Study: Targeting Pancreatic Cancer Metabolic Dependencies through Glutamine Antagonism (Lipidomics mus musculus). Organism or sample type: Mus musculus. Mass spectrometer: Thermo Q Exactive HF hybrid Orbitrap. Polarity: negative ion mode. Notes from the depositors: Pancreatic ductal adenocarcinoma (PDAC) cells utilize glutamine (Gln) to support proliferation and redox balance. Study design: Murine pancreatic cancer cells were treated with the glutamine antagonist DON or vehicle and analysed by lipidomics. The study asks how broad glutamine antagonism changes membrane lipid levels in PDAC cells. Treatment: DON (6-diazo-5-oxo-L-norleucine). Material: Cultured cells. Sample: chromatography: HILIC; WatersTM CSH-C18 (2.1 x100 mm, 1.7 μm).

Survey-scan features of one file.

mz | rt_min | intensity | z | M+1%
1119.869 | 18.61 | 7.1e3 | - | -
1110.862 | 18.61 | 6.8e3 | - | -
555.214 | 18.61 | 6.6e3 | - | -
361.969 | 18.61 | 6.4e3 | - | -
684.434 | 18.63 | 7.4e3 | - | -
1108.826 | 18.63 | 7.3e3 | - | -
703.661 | 18.63 | 6.2e3 | - | -
697.438 | 18.63 | 5.8e3 | - | -
393.295 | 18.65 | 4.0e4 | - | -
909.682 | 18.65 | 9.0e3 | 1 | 72
987.792 | 18.65 | 8.6e3 | - | -
619.640 | 18.65 | 6.4e3 | - | -
375.179 | 18.67 | 1.3e4 | - | -
417.304 | 18.67 | 1.0e4 | - | -
353.342 | 18.67 | 9.4e3 | - | -
579.411 | 18.67 | 7.8e3 | - | -
1248.992 | 18.67 | 6.0e3 | - | -
423.279 | 18.67 | 6.0e3 | - | -
545.185 | 18.67 | 5.4e3 | - | -
873.705 | 18.69 | 4.5e4 | - | -
357.283 | 18.69 | 3.7e4 | - | -
405.223 | 18.69 | 3.1e4 | - | -
450.245 | 18.69 | 1.8e4 | - | -
1055.873 | 18.69 | 1.4e4 | - | -
696.316 | 18.69 | 1.0e4 | - | -
408.198 | 18.69 | 8.1e3 | - | -
745.458 | 18.69 | 7.9e3 | - | -
705.677 | 18.69 | 7.2e3 | - | -
412.966 | 18.69 | 6.9e3 | - | -
401.143 | 18.69 | 6.8e3 | - | -
436.229 | 18.69 | 6.7e3 | - | -
562.490 | 18.69 | 6.6e3 | - | -
1083.758 | 18.69 | 5.7e3 | - | -
717.677 | 18.69 | 5.3e3 | - | -
428.874 | 18.69 | 5.3e3 | - | -
394.148 | 18.72 | 5.5e4 | 1 | 22
391.174 | 18.72 | 5.4e4 | - | -
373.314 | 18.72 | 3.0e4 | - | -
1133.904 | 18.72 | 1.3e4 | - | -
1223.914 | 18.72 | 1.1e4 | - | -
